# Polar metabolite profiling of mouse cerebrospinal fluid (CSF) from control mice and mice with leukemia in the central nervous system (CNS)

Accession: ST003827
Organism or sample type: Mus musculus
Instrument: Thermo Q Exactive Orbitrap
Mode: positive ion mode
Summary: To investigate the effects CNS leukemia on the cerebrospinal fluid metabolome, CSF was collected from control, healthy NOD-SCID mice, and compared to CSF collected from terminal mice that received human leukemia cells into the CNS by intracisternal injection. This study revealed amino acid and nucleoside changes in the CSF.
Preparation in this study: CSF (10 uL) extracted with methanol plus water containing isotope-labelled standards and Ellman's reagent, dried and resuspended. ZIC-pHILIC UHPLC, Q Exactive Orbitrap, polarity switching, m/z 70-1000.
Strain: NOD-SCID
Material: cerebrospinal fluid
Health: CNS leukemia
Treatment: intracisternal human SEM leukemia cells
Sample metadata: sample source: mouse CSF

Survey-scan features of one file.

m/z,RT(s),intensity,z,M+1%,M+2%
190.071,514,5.9e6,-,-,-
262.128,514,5.1e6,1,11,-
143.045,514,4.7e6,-,-,-
230.065,514,2.9e6,-,-,-
185.092,516,1.2e8,1,8,-
120.065,516,9.3e7,1,4,-
203.102,516,3.2e7,-,-,-
173.092,516,2.1e7,-,-,-
162.112,516,1.7e7,-,-,-
238.099,516,1.7e7,1,19,32
167.081,516,1.7e7,1,9,-
265.102,516,1.2e7,-,-,-
215.102,516,1.2e7,-,-,-
201.087,516,1.1e7,1,10,-
189.087,516,1.0e7,-,-,-
204.086,516,9.0e6,1,9,-
274.103,516,8.1e6,-,-,-
143.081,516,8.1e6,-,-,-
122.084,516,7.6e6,-,-,-
106.086,516,7.1e6,-,-,-
113.071,516,6.1e6,-,-,-
186.076,516,6.1e6,-,-,-
139.123,516,5.5e6,-,-,-
171.076,516,5.1e6,-,-,-
148.097,516,5.0e6,-,-,-
116.070,516,4.9e6,-,-,-
173.055,516,4.3e6,-,-,-
275.123,516,4.3e6,-,-,-
184.108,516,4.2e6,-,-,-
157.061,516,4.2e6,-,-,-
245.113,516,4.0e6,-,-,-
149.071,516,3.8e6,-,-,-
137.071,516,3.6e6,-,-,-
166.097,516,3.5e6,-,-,-
354.083,516,3.4e6,-,-,-
326.088,516,3.3e6,-,-,-
183.076,516,3.3e6,-,-,-
195.076,516,3.0e6,-,-,-
159.076,516,2.9e6,-,-,-
127.086,516,2.9e6,-,-,-
235.092,516,2.8e6,-,-,-
298.093,516,2.8e6,-,-,-
227.102,516,2.7e6,-,-,-
269.112,516,2.7e6,-,-,-
102.055,518,4.5e7,1,4,-
104.070,518,1.1e7,1,6,-
262.091,518,4.1e6,-,-,-
216.086,518,2.6e6,-,-,-
219.097,519,3.9e7,1,9,-
250.091,519,1.8e7,1,10,-
84.044,519,5.0e6,-,-,-
206.102,519,3.5e6,-,-,-
212.055,521,1.2e7,1,12,-
221.113,521,5.8e6,1,8,-
156.029,521,4.4e6,-,-,-
191.102,521,4.0e6,-,-,-
280.102,521,4.0e6,-,-,-
263.087,521,3.4e6,-,-,-
146.045,521,3.3e6,-,-,-
248.112,522,7.3e6,1,11,-
220.081,522,7.2e6,-,-,-
202.034,522,5.2e6,-,-,-
191.066,522,4.3e6,-,-,-
192.050,524,1.2e8,1,7,1
351.157,524,3.0e6,1,16,-
132.070,525,7.3e6,-,-,-
147.028,525,3.7e6,-,-,-
146.980,525,3.4e6,-,-,-
120.065,527,7.8e7,-,-,-
90.055,527,4.1e7,-,-,-
125.076,527,1.9e7,-,-,-
212.095,529,4.0e7,1,7,5
74.060,529,5.8e6,-,-,-
107.065,529,3.1e6,-,-,-
132.077,530,2.1e9,1,0,-
133.073,530,1.8e7,1,5,-
713.065,530,1.1e7,-,-,-
715.062,530,1.0e7,-,-,-
144.982,530,9.4e6,-,-,-
711.068,530,8.9e6,-,-,-
292.102,530,7.9e6,1,9,7
274.091,530,7.8e6,1,11,-
717.059,530,5.5e6,-,-,-
709.071,530,5.5e6,-,-,-
266.086,530,5.1e6,1,9,-
255.144,530,4.9e6,1,13,-
446.052,530,3.5e6,-,-,-
338.049,530,3.4e6,-,-,-
340.046,530,2.9e6,-,-,-
499.056,530,2.9e6,-,-,-
260.076,530,2.9e6,-,-,-
133.080,532,8.4e7,1,2,-
165.088,532,7.7e7,-,-,-
156.076,532,6.2e7,1,7,-
114.066,532,1.5e7,1,7,-
132.071,532,1.4e7,-,-,-
310.112,532,1.3e7,1,14,-
118.079,532,1.1e7,-,-,-
132.081,532,8.6e6,-,-,-
110.071,532,7.0e6,1,9,-
332.094,532,6.8e6,1,11,-
132.036,532,5.4e6,-,-,-
132.085,532,3.2e6,-,-,-
444.055,532,2.9e6,-,-,-
258.109,533,8.1e7,1,8,2
90.055,533,6.5e7,1,3,-
132.072,533,1.6e7,-,-,-
111.055,533,5.2e6,-,-,-
132.069,533,4.4e6,-,-,-
132.083,533,4.2e6,-,-,-
132.116,533,3.9e6,-,-,-
159.076,533,3.6e6,-,-,-
233.076,535,6.0e7,1,9,-
441.162,535,4.4e7,1,21,4
215.066,535,1.1e7,1,9,-
154.097,535,4.2e6,-,-,-
197.055,538,2.7e6,-,-,-
129.066,540,7.0e6,-,-,-
94.062,540,3.3e6,-,-,-
296.097,540,3.2e6,-,-,-
358.114,540,2.9e6,-,-,-
238.092,541,1.3e7,-,-,-
222.097,541,7.8e6,1,10,-
336.089,543,2.3e7,1,11,5
194.066,543,1.5e7,1,7,-
268.102,543,1.4e7,1,10,2
132.066,543,1.1e7,-,-,-
333.085,543,9.9e6,1,12,-
208.081,543,8.9e6,1,8,-
294.081,543,4.7e6,1,9,-
217.129,543,4.7e6,1,8,-
173.055,543,3.7e6,-,-,-
282.117,543,3.5e6,-,-,-
242.065,543,2.9e6,-,-,-
247.092,545,1.8e7,1,10,-
224.076,545,9.1e6,1,7,-
408.112,545,4.0e6,1,18,-
166.071,545,2.9e6,-,-,-
157.170,546,9.0e6,1,11,-
84.044,548,1.0e7,-,-,-
146.081,549,4.2e6,-,-,-
126.055,551,6.3e6,1,8,-
169.097,551,3.0e6,-,-,-
101.071,552,8.2e6,-,-,-
130.045,554,3.3e6,-,-,-
130.050,556,4.5e8,1,5,-
102.055,556,1.7e7,-,-,-
147.070,556,3.6e6,-,-,-
147.076,557,5.7e8,1,6,1
74.096,557,4.1e7,-,-,-
171.076,557,2.3e7,1,8,-
84.044,557,2.2e7,1,5,-
148.073,557,3.8e6,-,-,-
130.046,557,3.2e6,-,-,-
130.055,557,2.9e6,-,-,-
126.022,560,2.0e7,1,2,5
74.096,562,4.2e7,-,-,-
261.144,568,3.7e6,1,11,-
180.086,570,2.9e7,1,6,1
144.065,570,1.7e7,1,7,-
106.050,570,1.0e7,1,3,-
162.076,572,9.4e7,1,7,1
347.071,572,4.8e6,1,13,-
191.066,572,4.2e6,1,6,-
263.087,573,2.8e7,1,9,1
227.113,573,1.3e7,1,10,-
256.092,576,8.8e6,1,10,-
190.071,578,6.2e6,1,8,-
257.076,578,4.0e6,-,-,-
102.055,579,1.4e7,-,-,-
238.091,579,2.6e6,-,-,-
250.091,581,5.4e6,1,10,-
83.060,581,4.7e6,-,-,-
294.081,581,4.5e6,1,10,-
290.097,583,2.7e6,-,-,-
118.061,583,2.6e6,-,-,-
384.114,584,8.5e6,1,12,-
198.051,586,4.0e6,1,9,-
74.096,591,3.8e7,-,-,-
176.103,592,2.3e7,1,6,-
159.076,592,1.6e7,1,7,-
154.074,592,1.3e7,-,-,-
136.063,592,3.1e6,-,-,-
156.076,595,2.5e7,1,7,-
241.129,597,3.1e7,1,11,-
136.060,597,1.8e7,1,5,-
184.073,599,4.4e7,1,5,-
328.123,599,6.1e6,1,13,4
321.092,600,3.1e6,1,14,20
277.054,605,1.1e7,1,12,2
508.072,605,9.3e6,1,18,9
200.055,605,7.0e6,1,10,-
505.068,605,4.1e6,1,27,10
419.081,605,2.7e6,1,17,-
111.091,608,5.7e6,-,-,-
232.128,610,1.2e7,1,8,-
293.097,610,6.3e6,1,10,-
322.112,610,4.8e6,-,-,-
205.081,611,1.2e7,1,8,-
166.071,615,3.1e8,1,6,1
120.065,615,1.2e7,-,-,-
212.043,616,3.1e7,1,4,1
276.118,618,1.5e7,1,11,-
74.096,619,3.7e7,-,-,-
220.081,619,2.7e6,-,-,-
184.108,621,5.0e6,-,-,-
224.076,623,6.6e6,1,8,-
102.055,624,1.6e7,-,-,-
148.060,627,4.2e7,1,5,1
210.060,627,9.0e6,1,6,-
191.066,627,8.0e6,-,-,-
192.050,627,5.9e6,1,8,-
254.086,627,5.4e6,1,9,-
131.034,627,3.8e6,1,8,-
294.081,627,2.6e6,1,10,-
112.039,629,5.0e6,-,-,-
231.097,629,3.3e6,1,12,-
318.081,630,1.2e7,1,14,3
249.045,634,5.3e6,-,-,-
278.086,634,4.0e6,1,11,-
284.097,634,2.8e6,1,13,-
266.086,635,5.4e6,1,10,-
230.065,638,5.9e7,1,10,1
204.050,638,5.8e6,1,7,-
142.026,638,4.1e6,-,-,-
74.096,640,3.7e7,-,-,-
233.149,640,4.3e6,1,11,-
314.107,643,9.8e6,1,10,2
233.112,653,4.0e6,1,9,-
100.087,653,2.6e6,-,-,-
363.102,658,4.0e6,1,10,-
175.144,658,2.6e6,1,8,-
342.138,661,3.1e6,-,-,-
231.097,661,2.6e6,-,-,-
203.150,664,9.1e6,1,9,-
330.102,665,5.1e6,1,9,-
162.076,667,1.9e7,1,7,-
335.057,667,3.6e6,1,11,-
308.096,667,3.3e6,1,10,-
180.086,669,2.3e7,1,7,-
314.107,669,7.6e6,1,10,-
275.039,669,5.1e6,1,11,-
210.060,672,1.3e7,1,6,-
365.081,672,6.9e6,-,-,-
191.066,672,2.5e6,-,-,-
74.096,681,3.2e7,-,-,-
251.087,685,4.7e6,1,9,-
206.065,689,8.4e6,1,7,-
249.107,693,3.9e6,-,-,-
132.077,694,5.4e6,-,-,-
231.097,694,4.8e6,-,-,-
203.102,694,4.2e6,-,-,-
147.076,694,3.7e6,-,-,-
165.087,694,3.5e6,-,-,-
245.112,694,3.0e6,-,-,-
236.076,696,1.9e7,1,8,2
74.096,701,3.4e7,-,-,-
364.097,707,4.0e6,1,14,-
310.112,709,6.5e6,1,12,-
247.044,709,2.6e6,1,10,-
278.086,712,5.4e6,1,10,-
123.040,713,6.2e6,1,4,13
164.066,713,5.2e6,1,4,14
195.025,713,4.7e6,1,12,15
88.075,713,3.0e6,-,-,-
74.096,715,3.5e7,-,-,-
189.159,717,1.8e7,1,9,-
101.071,723,1.5e7,1,5,-
100.087,723,2.5e6,1,6,-
74.096,731,3.3e7,-,-,-
101.071,731,1.6e7,-,-,-
113.107,741,8.2e6,-,-,-
250.055,747,2.6e6,1,9,-
161.128,754,2.9e6,1,8,-
115.123,755,4.3e6,-,-,-
74.096,773,3.3e7,-,-,-
118.086,775,5.1e6,-,-,-
118.086,781,5.1e6,-,-,-
250.037,783,6.1e6,1,9,4
130.086,784,3.2e6,-,-,-
246.180,791,7.7e6,-,-,-
113.107,792,8.3e6,-,-,-
130.086,792,8.2e6,1,6,-
147.112,794,1.6e7,1,7,1
118.086,794,5.6e6,1,6,-
102.055,794,3.0e6,-,-,-
137.103,794,2.7e6,-,-,-
155.127,796,6.2e6,-,-,-
74.096,802,3.4e7,-,-,-
115.123,802,4.6e6,-,-,-
175.119,822,5.1e7,1,6,-
185.127,823,4.1e7,-,-,-
113.107,823,8.6e6,-,-,-
74.096,830,3.1e7,-,-,-
113.107,830,8.5e6,1,7,-
74.096,847,3.0e7,-,-,-
74.096,895,3.2e7,-,-,-
118.086,895,5.4e6,-,-,-
74.096,903,2.9e7,-,-,-
74.096,909,2.9e7,-,-,-
111.091,929,3.0e6,-,-,-
74.096,937,2.9e7,-,-,-
176.103,958,2.7e6,-,-,-
111.091,964,2.7e6,-,-,-
74.096,973,2.9e7,1,0,-
111.091,974,2.7e6,-,-,-
74.096,979,2.4e7,-,-,-
111.091,984,2.6e6,-,-,-
164.103,989,2.7e6,-,-,-
74.096,1000,2.3e7,-,-,-
74.096,1003,2.4e7,-,-,-
74.096,1012,2.4e7,-,-,-
135.076,1012,3.4e6,1,6,-
165.087,1015,2.5e7,1,5,1
128.948,1023,3.5e6,-,-,-
235.920,1029,4.4e6,-,-,-
212.935,1032,4.1e6,-,-,-
105.042,1032,3.9e6,1,6,-
769.809,1032,2.7e6,1,20,-
168.946,1034,7.0e7,-,-,-
402.881,1034,3.2e7,1,5,-
486.863,1034,1.8e7,-,-,-
296.917,1034,1.5e7,-,-,-
464.881,1034,1.3e7,-,-,-
380.899,1034,9.6e6,-,-,-
526.882,1034,9.2e6,1,8,5
738.809,1034,7.4e6,1,12,5
800.809,1034,6.9e6,1,14,6
884.791,1034,5.6e6,-,-,-
128.948,1034,4.4e6,-,-,-
128.958,1034,4.1e6,-,-,-
275.913,1034,3.9e6,-,-,-
341.884,1034,3.4e6,-,-,-
853.791,1034,3.1e6,-,-,-
610.863,1034,3.0e6,-,-,-
811.800,1034,2.9e6,-,-,-
252.927,1036,1.1e7,1,3,-
833.782,1037,2.6e6,-,-,-
804.756,1039,5.1e6,1,11,-
780.800,1039,3.1e6,-,-,-
128.953,1040,5.8e8,1,1,-
274.909,1040,1.7e8,-,-,-
486.837,1040,2.7e7,1,6,3
552.809,1040,2.6e7,-,-,-
314.901,1040,1.3e7,-,-,-
530.827,1040,1.3e7,-,-,-
592.827,1040,1.3e7,-,-,-
614.808,1040,1.1e7,-,-,-
592.801,1040,1.1e7,1,6,9
548.864,1040,9.6e6,-,-,-
698.790,1040,9.2e6,-,-,-
822.791,1040,7.8e6,1,12,-
760.790,1040,5.8e6,1,13,-
720.772,1040,5.6e6,-,-,-
698.764,1040,3.8e6,1,11,11
826.737,1040,3.8e6,-,-,-
844.772,1040,3.6e6,1,16,-
791.791,1040,2.7e6,1,12,-
340.881,1042,9.6e7,-,-,-
676.808,1042,1.2e7,1,9,5
716.827,1042,9.0e6,1,10,-
906.773,1042,6.0e6,-,-,-
354.894,1042,5.2e6,-,-,-
864.781,1042,2.8e6,-,-,-
380.873,1044,6.7e7,1,4,-
446.845,1044,4.8e7,1,5,2
424.863,1044,2.9e7,1,5,-
208.938,1044,1.7e7,-,-,-
570.845,1044,1.5e7,1,8,4
508.845,1044,1.5e7,1,8,4
636.790,1044,1.0e7,1,9,4
782.772,1044,6.1e6,1,11,-
128.948,1044,4.2e6,-,-,-
128.957,1044,3.8e6,-,-,-
928.755,1044,3.3e6,1,17,-
742.754,1044,3.0e6,1,15,-
234.917,1045,1.8e8,-,-,-
318.899,1045,3.9e7,-,-,-
654.827,1045,1.3e7,1,11,-
658.772,1045,1.1e7,1,8,-
632.845,1045,1.0e7,-,-,-
420.865,1045,8.2e6,1,5,-
358.891,1045,6.4e6,-,-,-
764.736,1045,5.0e6,-,-,-
694.845,1045,3.7e6,-,-,-
276.913,1045,2.6e6,-,-,-
130.957,1050,3.7e6,-,-,-
128.949,1053,4.0e6,-,-,-
290.883,1058,1.4e7,-,-,-
356.855,1058,8.2e6,-,-,-
396.847,1058,5.9e6,1,6,-
122.081,1058,5.6e6,-,-,-
462.819,1058,4.2e6,1,5,-
418.855,1058,2.8e6,-,-,-
568.782,1058,2.7e6,-,-,-
502.811,1058,2.6e6,-,-,-
74.096,1059,6.4e6,-,-,-
250.891,1063,1.7e7,1,3,8
184.919,1063,7.1e6,-,-,-
334.873,1063,3.8e6,-,-,-
